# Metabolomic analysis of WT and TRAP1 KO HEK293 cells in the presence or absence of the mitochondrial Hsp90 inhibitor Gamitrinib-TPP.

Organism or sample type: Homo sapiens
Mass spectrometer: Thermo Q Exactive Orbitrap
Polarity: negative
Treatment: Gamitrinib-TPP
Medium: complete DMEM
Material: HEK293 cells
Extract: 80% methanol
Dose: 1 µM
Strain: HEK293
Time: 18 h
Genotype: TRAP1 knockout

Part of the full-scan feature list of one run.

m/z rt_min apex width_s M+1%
114.024 8.18 4.8e4 18 -
343.050 8.18 4.4e4 14 -
336.899 8.18 4.2e4 60 -
359.027 8.18 3.8e4 14 -
253.031 8.20 1.8e5 21 -
247.014 8.20 1.5e5 21 -
146.983 8.20 1.2e5 18 -
125.001 8.20 6.8e4 13 -
335.034 8.20 6.7e4 22 -
329.017 8.20 6.3e4 22 -
395.042 8.20 4.5e4 22 -
262.990 8.20 4.3e4 17 -
411.019 8.20 3.5e4 21 -
186.042 8.20 3.0e4 8 -
426.961 8.20 2.8e4 27 -
89.002 8.22 2.0e5 13 -
313.039 8.22 8.0e4 23 -
148.980 8.22 4.1e4 17 -
132.035 8.22 2.8e4 17 -
89.029 8.24 8.7e4 8 -
228.018 8.24 2.6e4 35 -
174.002 8.27 1.6e5 16 -
105.019 8.27 1.3e5 11 -
232.925 8.27 9.4e4 22 -
310.902 8.27 3.3e4 7 -
202.030 8.27 3.0e4 8 -
529.038 8.29 2.8e4 18 -
140.010 8.29 2.5e4 29 -
146.046 8.31 2.5e5 16 -
463.012 8.31 6.8e4 26 -
403.000 8.31 3.6e4 26 -
232.979 8.33 2.9e5 58 -
174.955 8.33 9.0e4 76 -
262.955 8.33 8.5e4 74 -
146.082 8.33 7.1e4 16 -
368.977 8.33 4.5e4 24 -
238.994 8.33 4.0e4 29 -
427.018 8.33 3.9e4 25 -
229.083 8.33 3.6e4 9 -
228.049 8.33 2.8e4 8 -
352.946 8.33 2.8e4 26 -
119.039 8.33 2.7e4 27 -
314.982 8.33 2.7e4 66 -
246.981 8.35 2.1e5 220 -
381.009 8.35 9.9e4 24 -
338.998 8.35 2.7e4 21 -
280.978 8.35 2.4e4 16 -
220.991 8.35 2.4e4 17 -
305.023 8.38 2.8e5 31 10
299.006 8.38 1.6e5 29 9
387.026 8.38 1.4e5 34 -
345.016 8.38 1.2e5 29 -
328.984 8.38 1.1e5 29 -
101.981 8.38 6.0e4 21 -
447.035 8.38 6.0e4 20 -
410.987 8.38 5.2e4 55 -
344.958 8.38 4.8e4 33 -
336.964 8.38 4.7e4 30 -
278.986 8.38 3.9e4 80 -
234.976 8.38 3.4e4 36 -
360.990 8.38 3.4e4 31 -
545.014 8.38 3.1e4 20 -
400.998 8.38 2.6e4 16 -
283.029 8.40 1.9e5 20 16
154.947 8.40 1.2e5 76 -
365.032 8.40 9.6e4 24 21
320.997 8.40 4.6e4 72 -
236.004 8.40 2.7e4 12 -
492.990 8.40 2.7e4 24 -
235.954 8.42 1.2e5 25 -
174.992 8.42 7.5e4 30 -
236.992 8.42 7.0e4 30 -
270.943 8.42 3.0e4 22 -
256.996 8.42 2.4e4 15 -
384.951 8.42 2.3e4 22 -
263.013 8.44 1.5e5 31 -
124.004 8.44 8.5e4 22 -
235.040 8.44 5.8e4 13 -
233.978 8.44 3.2e4 52 -
362.982 8.44 2.3e4 9 -
173.957 8.46 1.4e5 57 14
201.049 8.46 1.3e5 10 -
314.928 8.46 2.9e4 25 -
225.995 8.46 2.4e4 15 -
135.045 8.49 9.8e4 30 -
174.030 8.49 8.1e4 10 -
176.027 8.49 2.7e4 7 -
504.093 8.49 2.6e4 9 -
352.105 8.49 2.6e4 25 -
280.078 8.51 1.1e5 13 -
116.067 8.51 8.5e4 10 -
152.002 8.51 7.0e4 15 -
255.133 8.51 4.8e4 9 -
290.037 8.51 4.2e4 8 -
362.081 8.51 4.0e4 9 -
438.066 8.51 3.3e4 8 -
422.090 8.51 3.1e4 9 -
248.973 8.51 3.0e4 63 -
340.086 8.53 5.3e4 13 -
116.077 8.53 4.3e4 15 -
199.034 8.53 4.3e4 9 -
214.022 8.53 4.2e4 17 -
253.117 8.53 4.2e4 6 -
141.024 8.53 3.7e4 133 -
184.059 8.53 3.2e4 13 -
184.073 8.53 2.7e4 12 -
196.059 8.55 2.8e5 18 9
172.015 8.55 4.5e4 10 -
356.064 8.55 3.9e4 10 -
116.105 8.55 3.7e4 15 -
420.074 8.55 2.4e4 8 -
212.060 8.57 8.3e4 15 -
278.062 8.57 7.9e4 11 -
256.068 8.57 4.9e4 15 -
274.061 8.57 4.0e4 18 -
214.049 8.57 3.8e4 12 -
338.071 8.57 2.6e4 15 -
189.035 8.57 2.6e4 9 -
212.033 8.57 2.4e4 5 -
178.973 8.57 2.4e4 25 -
265.081 8.59 1.3e5 19 -
267.096 8.59 1.2e5 10 -
187.038 8.59 7.1e4 14 -
354.048 8.59 3.0e4 10 -
347.083 8.59 2.6e4 9 -
144.981 8.59 2.5e4 71 -
127.996 8.61 1.3e5 16 -
124.004 8.61 1.0e5 18 -
211.082 8.61 9.7e4 15 -
272.013 8.61 6.3e4 24 -
128.071 8.61 5.8e4 6 -
185.155 8.61 2.7e4 24 -
135.045 8.63 1.2e5 14 -
267.997 8.63 4.0e4 20 -
115.023 8.63 4.0e4 54 -
292.029 8.63 3.0e4 19 -
165.067 8.63 2.6e4 13 -
99.028 8.63 2.4e4 31 -
217.083 8.65 2.4e5 12 10
117.069 8.65 5.8e4 14 -
329.997 8.65 4.4e4 23 -
323.024 8.65 3.0e4 15 -
228.018 8.65 2.5e4 29 -
129.032 8.67 2.7e5 15 -
141.030 8.67 1.8e5 57 -
227.961 8.67 8.0e4 11 -
383.045 8.67 7.5e4 15 -
446.058 8.67 6.9e4 11 -
202.030 8.67 4.2e4 11 -
131.043 8.67 3.4e4 11 -
191.031 8.67 2.9e4 9 -
111.045 8.67 2.5e4 36 -
349.125 8.67 2.3e4 15 -
280.104 8.70 2.5e5 11 -
295.034 8.70 1.6e5 15 -
270.047 8.70 9.3e4 20 -
337.019 8.70 6.4e4 14 -
164.012 8.70 6.0e4 16 -
201.113 8.70 4.4e4 68 -
452.067 8.70 4.3e4 11 -
176.056 8.70 4.3e4 26 -
399.019 8.70 4.1e4 14 -
506.070 8.70 3.8e4 9 -
272.045 8.70 3.4e4 16 -
136.007 8.70 2.9e4 175 -
166.009 8.70 2.4e4 10 -
105.019 8.72 1.8e5 32 -
443.066 8.72 1.5e5 16 -
512.087 8.72 1.5e5 11 19
581.112 8.72 1.4e5 10 23
224.023 8.72 1.4e5 22 -
286.024 8.72 1.1e5 20 -
301.042 8.72 1.1e5 15 -
247.994 8.72 5.9e4 18 -
355.046 8.72 5.5e4 12 -
597.085 8.72 5.1e4 9 -
339.068 8.72 4.8e4 14 -
421.072 8.72 4.4e4 15 -
732.143 8.72 3.7e4 7 -
663.117 8.72 3.3e4 10 -
534.069 8.72 2.9e4 10 -
112.023 8.72 2.8e4 34 -
490.093 8.72 2.8e4 9 -
116.080 8.72 2.7e4 12 -
488.043 8.72 2.4e4 9 -
226.012 8.74 1.3e5 22 -
208.029 8.74 8.5e4 17 -
459.040 8.74 4.4e4 13 -
594.093 8.74 4.3e4 13 -
424.068 8.74 3.1e4 9 -
528.061 8.74 3.1e4 13 -
465.048 8.74 3.0e4 16 -
212.999 8.74 2.9e4 101 -
350.000 8.74 2.9e4 6 -
339.123 8.74 2.6e4 11 -
377.037 8.76 5.8e4 14 -
525.069 8.76 5.2e4 18 -
327.997 8.76 4.7e4 11 -
168.078 8.76 2.6e4 15 -
147.946 8.76 2.3e4 13 -
185.994 8.78 3.1e5 24 7
215.010 8.78 3.0e5 848 -
232.020 8.78 1.7e5 23 -
314.024 8.78 1.3e5 24 -
308.015 8.78 5.5e4 22 -
396.027 8.78 4.8e4 12 -
437.049 8.78 4.4e4 16 -
281.065 8.78 4.2e4 16 -
111.031 8.78 3.9e4 43 -
519.052 8.78 3.5e4 13 -
390.019 8.78 3.2e4 13 -
278.026 8.78 2.9e4 16 -
412.000 8.78 2.6e4 9 -
444.069 8.78 2.4e4 16 -
128.026 8.80 7.4e4 16 -
139.051 8.80 6.3e4 28 -
98.044 8.80 3.3e4 91 -
374.045 8.82 1.6e5 24 -
196.023 8.82 1.1e5 22 -
368.027 8.82 7.2e4 23 -
128.046 8.82 5.9e4 15 -
352.050 8.82 4.8e4 23 -
142.026 8.82 4.6e4 56 -
434.053 8.82 4.5e4 10 -
131.010 8.82 2.6e4 9 -
80.975 8.82 2.6e4 24 -
126.905 8.84 2.7e5 27 -
94.972 8.84 1.9e5 289 -
187.991 8.84 1.0e5 24 -
141.012 8.84 7.7e4 37 -
456.048 8.84 6.6e4 25 -
303.000 8.84 5.1e4 19 -
303.997 8.84 4.1e4 20 -
170.082 8.84 2.6e4 74 -
538.050 8.84 2.5e4 10 -
202.987 8.87 8.5e4 183 -
450.030 8.87 4.1e4 24 -
237.092 8.87 2.6e4 13 -
174.041 8.87 2.4e4 46 -
212.018 8.89 5.8e4 24 -
253.050 8.89 3.4e4 16 -
336.899 8.89 2.7e4 19 -
146.966 8.91 2.0e5 8 -
297.070 8.91 9.0e4 9 -
218.963 8.91 2.9e4 10 -
84.009 8.91 2.4e4 17 -
124.004 8.93 9.3e4 59 -
155.035 8.93 2.7e4 78 -
146.053 8.93 2.4e4 8 -
269.076 8.95 2.3e4 8 -
447.035 8.98 7.2e4 65 -
202.030 8.98 3.2e4 7 -
426.961 8.98 2.5e4 10 -
187.072 9.00 3.1e5 16 9
192.959 9.00 3.3e4 76 -
302.948 9.00 2.9e4 17 -
421.002 9.00 2.6e4 8 -
195.906 9.00 2.4e4 13 -
117.031 9.00 2.3e4 62 -
256.996 9.00 2.3e4 17 -
299.006 9.02 1.8e5 71 -
463.012 9.02 7.1e4 21 -
236.992 9.02 6.9e4 61 -
185.057 9.02 3.3e4 24 -
133.052 9.02 2.7e4 10 -
258.983 9.02 2.3e4 6 -
203.023 9.04 1.6e5 207 -
180.034 9.04 1.1e5 15 -
218.006 9.04 9.0e4 144 -
146.039 9.04 5.8e4 19 -
235.020 9.04 3.0e4 19 -
135.045 9.06 1.0e5 21 -
171.027 9.06 5.5e4 24 -
343.062 9.06 3.9e4 20 -
285.026 9.06 3.5e4 41 -
392.055 9.06 3.2e4 14 -
146.036 9.06 2.4e4 22 -
128.010 9.08 1.6e5 108 -
153.017 9.08 1.1e5 22 -
204.004 9.08 7.2e4 15 -
220.996 9.08 3.6e4 45 -
115.023 9.08 3.4e4 13 -
225.062 9.08 3.4e4 27 -
141.061 9.08 2.9e4 102 -
95.014 9.08 2.6e4 18 -
161.046 9.10 3.0e5 22 9
146.082 9.10 1.0e5 16 -
141.011 9.10 8.5e4 36 -
310.052 9.10 7.0e4 16 -
218.033 9.10 7.0e4 22 -
146.092 9.10 3.9e4 11 -
250.031 9.10 3.4e4 19 -
324.094 9.10 2.4e4 14 -
214.033 9.10 2.3e4 9 -
74.025 9.12 3.0e5 18 -
220.119 9.12 2.7e5 15 12
71.014 9.12 1.7e5 24 -
141.030 9.12 1.5e5 30 -
231.023 9.12 1.4e5 19 -
261.059 9.12 9.6e4 23 -
315.081 9.12 9.2e4 10 -
203.067 9.12 7.6e4 14 -
168.028 9.12 7.6e4 16 -
149.045 9.12 7.4e4 26 -
278.124 9.12 5.9e4 31 -
508.080 9.12 3.6e4 19 -
70.030 9.12 3.0e4 14 -
366.109 9.12 2.7e4 13 -
206.002 9.12 2.6e4 11 -
144.030 9.14 2.6e5 28 -
349.102 9.14 9.5e4 11 -
367.105 9.14 9.3e4 13 -
104.035 9.14 7.6e4 16 -
176.002 9.14 6.2e4 16 -
282.034 9.14 5.8e4 20 -
338.056 9.14 4.6e4 15 -
320.028 9.14 3.5e4 15 -
431.105 9.14 3.4e4 11 -
176.981 9.14 2.7e4 36 -
205.052 9.14 2.6e4 14 -
332.034 9.14 2.3e4 14 -
360.130 9.16 3.2e5 15 13
143.035 9.16 2.6e5 26 8
320.011 9.16 1.8e5 16 -
239.077 9.16 8.8e4 24 -
256.094 9.16 6.6e4 11 -
147.043 9.16 6.3e4 14 -
180.073 9.16 5.0e4 16 -
361.007 9.16 4.1e4 26 -
142.975 9.16 3.8e4 106 -
84.045 9.16 3.3e4 16 -
302.122 9.16 2.6e4 8 -
426.063 9.16 2.4e4 11 -
155.021 9.16 2.3e4 57 -
502.062 9.16 2.3e4 15 -
238.025 9.19 9.7e4 18 -
276.055 9.19 7.7e4 16 -
448.058 9.19 6.7e4 22 -
322.078 9.19 4.8e4 16 -
114.028 9.19 3.3e4 24 -
383.123 9.21 2.2e5 11 21
284.052 9.21 1.3e5 19 14
366.055 9.21 1.3e5 19 18
405.104 9.21 1.1e5 13 19
202.049 9.21 7.5e4 20 -
163.040 9.21 7.1e4 23 -
265.044 9.21 5.3e4 18 -
182.071 9.21 4.9e4 15 -
404.082 9.21 3.1e4 18 -
530.060 9.21 2.9e4 19 -
426.076 9.23 1.1e5 19 -
278.044 9.23 9.5e4 16 -
248.054 9.23 4.8e4 19 -
420.059 9.23 4.8e4 16 -
399.096 9.23 3.8e4 11 -
240.022 9.23 3.3e4 14 -
464.032 9.23 3.0e4 19 -
487.108 9.23 3.0e4 11 -
148.015 9.23 2.3e4 26 -
187.010 9.25 7.1e4 227 -
360.047 9.25 6.2e4 16 -
382.029 9.25 3.8e4 20 -
300.025 9.25 3.7e4 19 -
185.022 9.25 3.3e4 8 -
324.044 9.25 3.2e4 19 -
189.041 9.27 2.0e5 14 10
124.991 9.27 1.3e5 18 -
354.032 9.27 6.9e4 11 -
421.078 9.27 2.8e4 14 -
171.078 9.29 3.3e4 21 -
180.060 9.31 1.2e5 14 -
98.967 9.31 4.0e4 76 -
114.031 9.33 5.5e4 19 -
215.067 9.33 3.4e4 12 -
91.004 9.33 2.5e4 32 -
239.040 9.36 9.2e4 17 -
141.024 9.36 4.7e4 76 -
142.026 9.36 4.1e4 16 -
321.043 9.36 4.0e4 18 -
362.146 9.36 3.3e4 11 -
155.010 9.36 3.3e4 17 -
338.999 9.36 2.7e4 53 -
141.022 9.38 7.7e4 82 -
132.067 9.38 3.1e4 16 -
381.009 9.40 1.0e5 71 -
233.078 9.40 2.9e4 12 -
545.014 9.40 2.8e4 61 -
97.004 9.40 2.6e4 71 -
254.961 9.42 1.6e5 47 -
529.038 9.42 3.4e4 55 -
115.023 9.42 3.2e4 33 -
141.011 9.45 8.1e4 37 -
314.928 9.45 3.6e4 29 -
274.037 9.45 3.1e4 15 -
192.034 9.47 1.7e5 17 -
168.078 9.47 7.5e4 12 -
292.892 9.47 2.8e4 24 -
155.947 9.47 2.7e4 37 -
157.025 9.49 1.6e5 15 -
143.991 9.49 1.2e5 44 -
